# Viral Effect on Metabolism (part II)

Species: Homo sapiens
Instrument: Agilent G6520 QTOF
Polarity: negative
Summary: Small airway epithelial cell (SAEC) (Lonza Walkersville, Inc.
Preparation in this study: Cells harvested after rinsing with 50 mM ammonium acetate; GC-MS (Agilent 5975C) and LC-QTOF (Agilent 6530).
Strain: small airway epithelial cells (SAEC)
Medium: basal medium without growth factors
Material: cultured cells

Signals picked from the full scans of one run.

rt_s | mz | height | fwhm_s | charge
914 | 274.055 | 2.0e3 | 63 | -
914 | 490.297 | 1.4e3 | 30 | -
914 | 262.080 | 1.4e3 | 11 | -
914 | 406.247 | 1.4e3 | 81 | -
914 | 381.185 | 1.3e3 | 15 | -
914 | 375.178 | 1.3e3 | 12 | -
915 | 202.055 | 2.8e3 | 30 | -
915 | 419.264 | 1.2e3 | 4 | -
916 | 196.995 | 2.6e3 | 140 | -
917 | 255.026 | 2.3e3 | 68 | -
917 | 304.170 | 1.8e3 | 47 | -
917 | 365.111 | 1.2e3 | 37 | -
917 | 215.039 | 1.2e3 | 26 | -
918 | 418.250 | 1.8e3 | 18 | -
918 | 351.091 | 1.6e3 | 19 | -
918 | 262.076 | 1.4e3 | 21 | -
918 | 203.064 | 1.1e3 | 6 | -
919 | 253.071 | 2.2e3 | 23 | -
919 | 359.199 | 1.3e3 | 21 | -
919 | 388.134 | 1.2e3 | 30 | -
919 | 381.183 | 1.1e3 | 14 | -
920 | 173.958 | 2.4e3 | 145 | -
920 | 132.999 | 1.9e3 | 9 | -
920 | 313.051 | 1.7e3 | 8 | -
920 | 366.988 | 1.5e3 | 12 | -
920 | 446.264 | 1.2e3 | 22 | -
921 | 205.054 | 2.2e3 | 130 | -
921 | 180.993 | 1.9e3 | 56 | -
921 | 472.252 | 1.6e3 | 9 | -
921 | 318.147 | 1.3e3 | 71 | -
922 | 472.257 | 1.6e3 | 16 | -
922 | 176.929 | 1.2e3 | 25 | -
922 | 462.277 | 1.1e3 | 7 | -
923 | 275.105 | 1.9e3 | 101 | -
923 | 144.066 | 1.8e3 | 9 | -
923 | 128.036 | 1.4e3 | 11 | -
923 | 195.035 | 1.1e3 | 20 | -
924 | 271.026 | 2.4e3 | 44 | -
924 | 475.298 | 1.9e3 | 21 | -
924 | 271.079 | 1.6e3 | 33 | -
924 | 173.043 | 1.4e3 | 10 | -
924 | 495.270 | 1.2e3 | 20 | -
925 | 130.051 | 1.4e3 | 8 | -
925 | 272.152 | 1.4e3 | 15 | -
926 | 191.057 | 1.2e3 | 8 | -
926 | 217.103 | 1.2e3 | 14 | -
927 | 288.975 | 1.3e3 | 14 | -
927 | 404.233 | 1.2e3 | 30 | -
928 | 365.230 | 1.9e3 | 21 | -
928 | 621.357 | 1.4e3 | 34 | 1
928 | 436.277 | 1.3e3 | 7 | -
928 | 337.233 | 1.2e3 | 88 | -
928 | 286.048 | 1.1e3 | 31 | -
929 | 263.038 | 1.8e3 | 75 | -
929 | 274.052 | 1.6e3 | 11 | -
929 | 155.947 | 1.5e3 | 129 | -
930 | 173.082 | 1.6e3 | 13 | -
930 | 205.057 | 1.6e3 | 13 | -
930 | 145.048 | 1.4e3 | 9 | -
931 | 613.139 | 3.1e3 | 9 | 1
931 | 419.266 | 1.3e3 | 30 | -
931 | 325.170 | 1.2e3 | 6 | -
932 | 187.097 | 3.1e3 | 10 | -
932 | 300.049 | 1.5e3 | 10 | -
933 | 115.075 | 1.7e3 | 14 | -
933 | 194.982 | 1.3e3 | 25 | -
934 | 210.914 | 1.4e3 | 16 | -
935 | 117.018 | 3.1e3 | 11 | -
935 | 261.126 | 1.2e3 | 15 | -
936 | 152.046 | 2.9e3 | 10 | -
936 | 297.202 | 1.7e3 | 56 | -
936 | 134.973 | 1.1e3 | 68 | -
937 | 236.990 | 1.1e3 | 6 | -
938 | 176.982 | 1.4e3 | 70 | -
938 | 154.087 | 1.3e3 | 10 | -
939 | 194.940 | 2.7e3 | 78 | -
939 | 474.283 | 1.7e3 | 13 | -
939 | 68.051 | 1.6e3 | 7 | -
940 | 463.295 | 2.2e3 | 11 | -
940 | 212.000 | 1.4e3 | 10 | -
940 | 281.248 | 1.2e3 | 99 | -
940 | 600.378 | 1.1e3 | 42 | -
941 | 190.019 | 1.8e3 | 12 | -
941 | 271.024 | 1.6e3 | 21 | -
941 | 176.929 | 1.1e3 | 19 | -
942 | 365.231 | 2.0e3 | 43 | -
942 | 351.095 | 1.3e3 | 8 | -
942 | 474.276 | 1.3e3 | 17 | -
944 | 644.029 | 2.1e3 | 10 | -
944 | 445.285 | 1.2e3 | 14 | -
945 | 138.977 | 2.0e3 | 7 | -
945 | 205.057 | 1.4e3 | 9 | -
945 | 650.036 | 1.2e3 | 9 | -
945 | 385.094 | 1.2e3 | 15 | -
945 | 359.202 | 1.1e3 | 7 | -
946 | 263.041 | 1.5e3 | 7 | -
946 | 186.979 | 1.1e3 | 28 | -
946 | 134.974 | 1.1e3 | 12 | -
947 | 302.536 | 1.5e3 | 8 | -
947 | 565.319 | 1.2e3 | 8 | -
947 | 145.015 | 1.2e3 | 9 | -
948 | 325.018 | 1.7e3 | 20 | -
948 | 205.053 | 1.6e3 | 40 | -
948 | 220.891 | 1.3e3 | 8 | -
949 | 345.088 | 1.1e3 | 26 | -
949 | 515.285 | 1.1e3 | 27 | -
949 | 329.026 | 1.1e3 | 16 | -
949 | 145.019 | 1.1e3 | 17 | -
950 | 264.040 | 2.8e3 | 11 | -
950 | 188.964 | 2.4e3 | 6 | -
950 | 193.983 | 1.9e3 | 10 | -
950 | 319.045 | 1.8e3 | 10 | -
950 | 200.954 | 1.5e3 | 12 | -
950 | 180.992 | 1.4e3 | 28 | -
950 | 267.042 | 1.3e3 | 11 | -
950 | 210.916 | 1.1e3 | 6 | -
951 | 158.927 | 1.7e3 | 11 | -
951 | 330.980 | 1.5e3 | 8 | -
951 | 531.274 | 1.4e3 | 20 | -
951 | 218.948 | 1.4e3 | 8 | -
951 | 235.181 | 1.4e3 | 53 | -
951 | 273.020 | 1.4e3 | 14 | -
951 | 784.148 | 1.1e3 | 11 | -
951 | 178.981 | 1.1e3 | 16 | -
952 | 256.236 | 3.3e3 | 51 | -
952 | 78.960 | 2.7e3 | 12 | -
952 | 171.065 | 2.3e3 | 11 | -
952 | 345.007 | 2.2e3 | 9 | -
952 | 405.030 | 1.9e3 | 11 | -
952 | 305.044 | 1.8e3 | 12 | -
952 | 366.993 | 1.7e3 | 11 | -
952 | 176.933 | 1.5e3 | 16 | -
952 | 333.041 | 1.5e3 | 9 | -
952 | 287.032 | 1.2e3 | 15 | -
953 | 603.003 | 2.6e3 | 12 | -
953 | 138.978 | 1.8e3 | 8 | -
953 | 291.033 | 1.5e3 | 12 | -
953 | 216.944 | 1.3e3 | 7 | -
954 | 535.036 | 2.9e3 | 12 | 1
954 | 156.945 | 1.9e3 | 8 | -
954 | 234.918 | 1.6e3 | 13 | -
954 | 180.995 | 1.2e3 | 18 | -
954 | 513.273 | 1.2e3 | 19 | -
954 | 176.980 | 1.1e3 | 13 | -
955 | 174.954 | 3.0e3 | 26 | -
955 | 609.010 | 1.2e3 | 13 | -
956 | 364.237 | 1.6e3 | 96 | -
956 | 134.919 | 1.4e3 | 10 | -
956 | 195.031 | 1.1e3 | 12 | -
957 | 118.943 | 3.3e3 | 9 | -
957 | 188.978 | 2.1e3 | 12 | -
957 | 176.982 | 1.3e3 | 26 | -
957 | 210.919 | 1.2e3 | 5 | -
958 | 881.024 | 1.3e3 | 54 | -
959 | 344.027 | 1.9e3 | 12 | -
959 | 288.952 | 1.7e3 | 8 | -
959 | 665.116 | 1.2e3 | 7 | -
959 | 330.989 | 1.1e3 | 6 | -
959 | 462.283 | 1.1e3 | 16 | -
960 | 461.290 | 2.1e3 | 25 | -
960 | 304.169 | 1.6e3 | 34 | -
960 | 130.993 | 1.5e3 | 19 | -
960 | 474.286 | 1.3e3 | 30 | -
960 | 1041.041 | 1.2e3 | 110 | -
960 | 1177.237 | 1.2e3 | 39 | -
960 | 957.972 | 1.2e3 | 12 | -
960 | 565.324 | 1.2e3 | 32 | -
960 | 211.063 | 1.1e3 | 22 | -
960 | 517.278 | 1.1e3 | 17 | -
961 | 463.291 | 1.8e3 | 26 | -
961 | 487.278 | 1.7e3 | 23 | 1
961 | 210.915 | 1.3e3 | 26 | -
961 | 241.215 | 1.2e3 | 12 | -
961 | 419.265 | 1.2e3 | 8 | -
961 | 460.307 | 1.1e3 | 22 | -
962 | 489.281 | 2.4e3 | 17 | -
962 | 447.061 | 1.6e3 | 13 | -
962 | 423.275 | 1.3e3 | 36 | -
963 | 450.312 | 1.8e3 | 72 | -
964 | 174.059 | 2.3e3 | 49 | -
964 | 448.270 | 1.6e3 | 36 | -
964 | 583.350 | 1.5e3 | 23 | -
965 | 359.199 | 1.3e3 | 15 | -
966 | 188.940 | 2.9e3 | 22 | -
966 | 418.248 | 1.2e3 | 23 | -
966 | 261.129 | 1.1e3 | 11 | -
967 | 345.009 | 2.4e3 | 12 | -
967 | 253.071 | 1.8e3 | 28 | -
967 | 276.222 | 1.8e3 | 49 | -
968 | 194.940 | 2.3e3 | 20 | -
970 | 249.014 | 2.7e3 | 15 | 1
971 | 715.099 | 2.3e3 | 9 | 1
971 | 424.032 | 2.0e3 | 10 | -
971 | 423.279 | 1.3e3 | 13 | -
971 | 477.323 | 1.1e3 | 17 | -
972 | 405.998 | 2.1e3 | 14 | -
972 | 347.212 | 1.8e3 | 14 | -
972 | 210.999 | 1.8e3 | 9 | -
972 | 450.035 | 1.1e3 | 11 | -
974 | 390.018 | 2.2e3 | 13 | -
